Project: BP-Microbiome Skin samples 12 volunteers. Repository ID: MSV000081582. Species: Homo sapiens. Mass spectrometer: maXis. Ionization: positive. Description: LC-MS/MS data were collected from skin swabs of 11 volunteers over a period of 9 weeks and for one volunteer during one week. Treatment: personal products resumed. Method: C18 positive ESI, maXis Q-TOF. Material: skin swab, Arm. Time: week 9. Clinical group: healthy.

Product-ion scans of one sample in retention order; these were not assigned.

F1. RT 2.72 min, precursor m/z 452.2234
strong (>30%): 452.2185
medium (5-30%): 107.0505 109.0749 121.0266 123.1285 127.0526 132.0575 139.0468 156.0835 158.0916 159.0629 190.0997 207.0693 212.0824 248.0854 327.0754 344.1246 379.2087 390.2077 391.1193 393.0402 406.2138 429.7097 433.2444 436.1207 437.2423 438.0283 438.1656

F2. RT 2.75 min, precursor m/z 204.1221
strong (>30%): 86.0993 102.0518 127.0773 143.0839 158.1171 181.0527 186.1141 187.1021 187.1402 204.1259
medium (5-30%): 100.9723 141.0533 157.9741 161.9642

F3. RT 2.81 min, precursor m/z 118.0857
strong (>30%): 118.0856
medium (5-30%): 100.9983

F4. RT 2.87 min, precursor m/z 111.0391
strong (>30%): 87.0000 87.9501 88.0208 96.0070 97.0304 99.0137 108.0166

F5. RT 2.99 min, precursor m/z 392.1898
strong (>30%): 260.1510 392.1906
medium (5-30%): 120.0815 137.0566 140.0564 143.1053 147.0102 157.1034 160.0623 165.0885 175.0765 176.1038 181.0555 188.0578 188.1178 189.1006 204.9380 212.1519 261.1468 279.1574 287.1688 327.1617 331.0710 333.6913 344.0988 347.1885 352.2704 361.1610

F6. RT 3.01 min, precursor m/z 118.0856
strong (>30%): 118.0876
medium (5-30%): 116.9737 118.1419

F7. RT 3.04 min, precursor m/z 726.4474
strong (>30%): 133.0898 177.1103 199.0922 251.0279 279.0013 330.1998 331.1107 341.1624 348.9909 361.1042 382.2342 504.2468 519.2846 547.2155 552.3007 554.0166 569.1144 584.1269 601.7511 611.1946 660.3318 709.4269 723.4202 726.4510
medium (5-30%): 334.1162 345.0545 517.0989 638.1519

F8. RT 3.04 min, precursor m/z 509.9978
strong (>30%): 87.0296 155.0718 181.0482 207.0979 209.1542 279.0776 282.1112 498.4870
medium (5-30%): 160.0749 183.0591 193.0852 263.0262 273.0367 281.0904 293.0262 296.3090 325.0902 331.1301 338.1070 349.0949 371.7934 386.2126 388.8659 417.8342 441.1375 463.1844 489.2935 495.0709

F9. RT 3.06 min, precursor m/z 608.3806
strong (>30%): 100.0754 122.0786 133.0852 165.0578 171.1116 199.0922 203.0527 205.0774 266.7014 267.1645 271.0596 293.1760 351.1631 394.1957 395.0645 422.1812 439.2398 467.1270 495.0222 514.7465 527.0826 544.2203 545.1713 547.2062 564.1896 576.1978 591.3722 608.3760

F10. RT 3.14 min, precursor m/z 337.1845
strong (>30%): 89.0591 107.0436 139.9764 157.1507 161.0616 161.0976 195.1263 198.1872 207.1465 226.1253 235.9876 247.1437 255.0628 265.1583 283.1472 298.9324 307.1163 315.1071 318.1988 319.0952 319.2883 327.0825 328.1115
medium (5-30%): 133.0829 234.9962 261.1114 267.1821 276.1727

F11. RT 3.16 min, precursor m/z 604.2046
strong (>30%): 123.0446 133.0645 165.0552 187.0722 191.0986 199.0725 239.1158 243.0574 263.1551 267.1138 277.0290 287.1046 303.0641 309.0946 311.0584 324.9109 339.0981 350.1690 355.1078 376.1257 405.1361 441.1506 499.2460 522.2195 531.1521 531.7296 547.1827 557.1745

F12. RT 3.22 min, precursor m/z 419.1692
strong (>30%): 89.0572 116.9715 120.0814 127.1534 151.1093 156.0486 167.0723 167.1047 205.0920 219.0784 234.0676 248.0752 267.1138 275.1627 277.0455 298.1149 320.1022 323.1182 326.1232 330.1418 339.1201 347.2327 364.2501 371.1598 374.1735 385.0803 401.1591 408.6769

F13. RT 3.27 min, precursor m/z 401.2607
strong (>30%): 89.0579 110.0342 114.0998 133.0841 134.0916 167.1100 177.1109 181.0528 188.1015 216.1257 221.1372 222.0131 235.0695 252.1726 257.1563 260.0654 262.0890 265.1617 293.7618 306.1627 322.8863 323.9266 325.0976 368.1229 374.0816 384.2330 384.7430 395.2217

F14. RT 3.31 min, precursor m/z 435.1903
strong (>30%): 435.1927
medium (5-30%): 107.0490 108.0501 121.0425 129.1021 133.0617 134.0616 139.0482 143.0720 148.0799 191.0712 215.1360 226.0865 229.1396 263.0875 270.7979 282.9399 288.9266 337.0989 362.9501 380.3167 401.2166 403.7132 414.4684 419.0827 421.2546 433.2303 433.3271

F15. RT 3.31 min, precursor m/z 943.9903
strong (>30%): 943.9899
medium (5-30%): 233.0743 241.1676 265.1487 266.1693 299.0838 323.0469 329.1062 419.0502 451.4769 473.1201 481.1227 499.1890 557.0669 606.1235 631.2258 646.9451 651.6205 703.1742 714.0646 777.2137 794.9540 796.3110 797.1751 849.6715 874.9590 879.0151 902.0020

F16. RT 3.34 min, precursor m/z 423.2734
strong (>30%): 89.0581 124.0855 133.0863 157.0983 203.0951 220.1242 225.0772 265.1809 286.8992 290.1848 298.1596 309.1855 364.3564 406.2453 407.2456 407.3278 408.1909 414.7665 415.2528 417.2370
medium (5-30%): 163.0691 309.1331 317.1960 363.2303 385.1077 404.1645 405.1922 421.1891

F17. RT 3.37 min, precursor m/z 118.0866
strong (>30%): 106.5197 118.0851

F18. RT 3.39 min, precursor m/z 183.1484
strong (>30%): 84.0822 97.0637 97.9667 113.9639 134.9747 141.9628 143.9985 150.9579 155.1065 156.1394 157.1358 159.9668 183.1512
medium (5-30%): 131.0201 177.9765

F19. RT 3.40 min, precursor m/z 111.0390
strong (>30%): 74.9755 87.0037 88.0247 99.0143
medium (5-30%): 95.9369

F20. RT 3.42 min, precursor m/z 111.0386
strong (>30%): 87.0041 96.0090 97.0265 99.0147 100.0143
medium (5-30%): 88.0191 99.8886

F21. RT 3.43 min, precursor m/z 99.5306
strong (>30%): 79.0151 89.0216 97.0304

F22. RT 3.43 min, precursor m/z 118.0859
strong (>30%): 118.0868
medium (5-30%): 98.9510

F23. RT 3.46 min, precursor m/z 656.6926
strong (>30%): 181.0508 181.1145 199.0756 237.1314 267.1337 289.2040 308.1592 309.1475 322.8615 329.0878 351.1783 378.9962 383.2885 402.2291 406.1737 414.2543 418.9448 437.8457 459.2444 477.2459 482.7379 503.5824 567.6411 597.2640 612.6705 613.0839 640.0673 656.6887

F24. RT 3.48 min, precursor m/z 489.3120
strong (>30%): 89.0611 102.0680 117.0878 133.0913 141.0912 170.1303 177.1113 232.1276 244.1593 287.1860 292.1255 317.1540 338.1988 352.8904 376.2073 393.2259 428.2633 430.1966 447.1205 464.0796 469.3275 471.0129 472.7835 480.7998 483.2787 483.7256 487.2691 489.3103

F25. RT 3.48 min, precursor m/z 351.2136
strong (>30%): 130.0459 140.0710 158.9628 182.0145 192.9694 215.0604 311.7009 331.1908 333.2149 333.3033 334.1639 334.1966 349.0805 351.2124
medium (5-30%): 185.9946 272.8696 293.1423 335.2150

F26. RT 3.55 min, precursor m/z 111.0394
strong (>30%): 87.0037 88.0228 99.0118 105.0172

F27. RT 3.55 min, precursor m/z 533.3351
strong (>30%): 89.0627 102.0681 133.0859 134.0893 140.0682 196.1246 199.1204 209.1600 221.1379 229.1036 239.1530 243.1573 273.0993 279.0147 283.1641 291.2053 408.8100 423.1215 473.0295 497.1877 516.3164 516.8190 517.2846 524.8245 525.3380 527.2975 527.7906 533.3357

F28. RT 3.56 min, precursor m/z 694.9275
strong (>30%): 123.0338 153.0535 171.0571 175.1003 195.0959 215.1419 333.1688 335.1783 351.1782 351.2155 361.1385 389.1955 392.9143 420.8836 422.0263 459.8025 517.1942 536.6601 581.2864 584.0456 610.2075 631.8456 642.2516 651.1135 668.4331 677.3903 686.4176 693.2200

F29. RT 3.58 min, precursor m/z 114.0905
strong (>30%): 95.0569 114.0904

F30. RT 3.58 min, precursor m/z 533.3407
strong (>30%): 89.0610 95.0918 133.0859 177.1210 181.0475 185.0928 221.1388 227.1490 229.1277 256.1118 279.1210 305.1687 313.9615 374.2085 399.1569 403.1703 417.0222 466.7039 481.2014 489.1927 516.1820 516.3220 516.8281 525.3228 528.2931 529.0564 531.2687 531.5055
